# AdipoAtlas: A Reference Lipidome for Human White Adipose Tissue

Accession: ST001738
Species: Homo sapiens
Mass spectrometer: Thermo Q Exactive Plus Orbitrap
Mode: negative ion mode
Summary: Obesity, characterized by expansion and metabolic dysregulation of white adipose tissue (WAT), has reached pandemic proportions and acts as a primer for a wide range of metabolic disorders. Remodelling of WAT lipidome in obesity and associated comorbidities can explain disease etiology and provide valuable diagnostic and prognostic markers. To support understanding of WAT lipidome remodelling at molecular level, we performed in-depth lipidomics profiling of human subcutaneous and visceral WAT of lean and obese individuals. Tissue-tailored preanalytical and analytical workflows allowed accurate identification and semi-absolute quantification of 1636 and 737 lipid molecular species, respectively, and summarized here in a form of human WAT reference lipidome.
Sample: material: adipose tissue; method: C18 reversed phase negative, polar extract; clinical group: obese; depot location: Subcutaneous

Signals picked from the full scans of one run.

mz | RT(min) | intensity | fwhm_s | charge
236.105 | 2.18 | 1.0e6 | 12 | 1
418.041 | 2.18 | 3.3e5 | 13 | -
393.101 | 2.18 | 2.3e5 | 13 | -
295.183 | 2.18 | 2.2e5 | 13 | 1
420.038 | 2.18 | 1.9e5 | 15 | -
220.146 | 2.18 | 1.9e5 | 13 | -
423.134 | 2.18 | 1.7e5 | 13 | 1
430.066 | 2.18 | 1.2e5 | 14 | -
611.317 | 2.18 | 1.0e5 | 7 | 1
640.270 | 2.18 | 6.7e4 | 11 | -
267.160 | 2.18 | 5.6e4 | 17 | -
401.103 | 2.18 | 5.6e4 | 11 | -
393.072 | 2.18 | 5.0e4 | 11 | -
433.093 | 2.18 | 4.6e4 | 13 | -
587.359 | 2.19 | 1.1e5 | 7 | 1
376.098 | 2.19 | 8.4e4 | 12 | 1
609.341 | 2.19 | 6.4e4 | 10 | 1
413.125 | 2.19 | 5.1e4 | 13 | -
506.085 | 2.19 | 3.8e4 | 13 | -
356.171 | 2.19 | 3.6e4 | 12 | -
428.069 | 2.20 | 3.4e5 | 15 | -
438.098 | 2.20 | 2.8e5 | 14 | 1
351.134 | 2.20 | 1.3e5 | 13 | -
293.185 | 2.20 | 1.0e5 | 6 | 1
143.108 | 2.20 | 4.1e4 | 24 | -
134.865 | 2.21 | 7.0e5 | 277 | -
309.171 | 2.21 | 5.8e5 | 18 | 1
409.145 | 2.21 | 5.1e5 | 13 | 1
381.150 | 2.21 | 2.1e5 | 14 | -
187.134 | 2.21 | 1.8e5 | 15 | -
329.152 | 2.21 | 1.4e5 | 13 | -
461.088 | 2.21 | 1.3e5 | 14 | 1
378.153 | 2.21 | 1.0e5 | 12 | -
293.168 | 2.21 | 7.6e4 | 5 | -
377.137 | 2.21 | 6.0e4 | 13 | -
209.155 | 2.21 | 5.2e4 | 15 | -
337.183 | 2.21 | 4.7e4 | 13 | 1
422.104 | 2.21 | 4.6e4 | 14 | -
394.104 | 2.21 | 4.4e4 | 15 | -
293.187 | 2.21 | 4.1e4 | 6 | -
421.040 | 2.21 | 3.6e4 | 14 | -
132.868 | 2.22 | 1.2e6 | 51 | -
222.158 | 2.22 | 9.6e4 | 12 | -
529.075 | 2.22 | 7.4e4 | 14 | -
383.072 | 2.22 | 6.5e4 | 13 | -
353.131 | 2.22 | 4.9e4 | 14 | -
597.063 | 2.22 | 4.7e4 | 14 | -
249.153 | 2.28 | 3.5e4 | 10 | -
160.976 | 2.29 | 5.7e4 | 10 | -
377.158 | 2.29 | 3.8e4 | 15 | -
196.885 | 2.30 | 5.7e4 | 127 | -
195.139 | 2.31 | 2.4e5 | 13 | 1
307.116 | 2.31 | 9.2e4 | 12 | -
396.247 | 2.31 | 4.8e4 | 13 | -
395.244 | 2.35 | 1.9e5 | 14 | -
207.919 | 2.36 | 7.5e4 | 129 | -
192.929 | 2.38 | 1.1e5 | 251 | -
189.931 | 2.38 | 5.1e4 | 150 | -
388.874 | 2.38 | 1.3e5 | 82 | -
558.119 | 2.38 | 5.4e4 | 14 | 1
322.887 | 2.38 | 4.5e4 | 172 | -
538.062 | 2.38 | 4.1e4 | 15 | -
540.821 | 2.38 | 4.0e4 | 58 | -
548.091 | 2.39 | 6.2e4 | 15 | 1
201.150 | 2.39 | 4.4e4 | 15 | -
227.129 | 2.47 | 7.4e4 | 15 | -
132.868 | 2.49 | 1.2e6 | 3 | -
378.845 | 2.49 | 3.8e4 | 35 | -
132.868 | 2.52 | 1.2e6 | 4 | -
194.082 | 2.52 | 2.5e5 | 12 | 1
304.909 | 2.52 | 6.3e4 | 125 | -
215.165 | 2.52 | 4.2e4 | 14 | -
230.766 | 2.53 | 1.9e5 | 80 | -
197.890 | 2.54 | 5.6e4 | 76 | -
264.872 | 2.55 | 3.8e4 | 64 | -
239.949 | 2.56 | 1.2e5 | 102 | -
288.937 | 2.56 | 6.4e4 | 23 | -
176.979 | 2.56 | 4.2e4 | 163 | -
472.833 | 2.57 | 7.6e4 | 46 | -
241.946 | 2.57 | 4.3e4 | 101 | -
209.834 | 2.58 | 6.1e4 | 98 | -
161.850 | 2.58 | 3.8e4 | 69 | -
194.924 | 2.59 | 5.1e4 | 222 | -
332.860 | 2.60 | 3.6e4 | 85 | -
320.886 | 2.61 | 2.5e5 | 135 | 1
232.764 | 2.61 | 2.2e5 | 70 | -
236.759 | 2.61 | 5.2e4 | 67 | -
234.761 | 2.62 | 1.6e5 | 75 | -
288.936 | 2.62 | 6.4e4 | 5 | -
310.858 | 2.64 | 6.0e4 | 79 | -
326.830 | 2.64 | 4.1e4 | 49 | -
112.986 | 2.66 | 1.0e6 | 2 | -
249.150 | 2.67 | 4.7e4 | 14 | -
248.887 | 2.68 | 4.3e4 | 83 | -
159.887 | 2.70 | 4.5e4 | 150 | -
313.238 | 2.73 | 5.0e4 | 33 | -
231.932 | 2.75 | 1.9e5 | 266 | -
311.223 | 2.75 | 1.5e5 | 25 | 1
293.087 | 2.75 | 7.5e4 | 20 | -
267.196 | 2.76 | 1.7e5 | 12 | 1
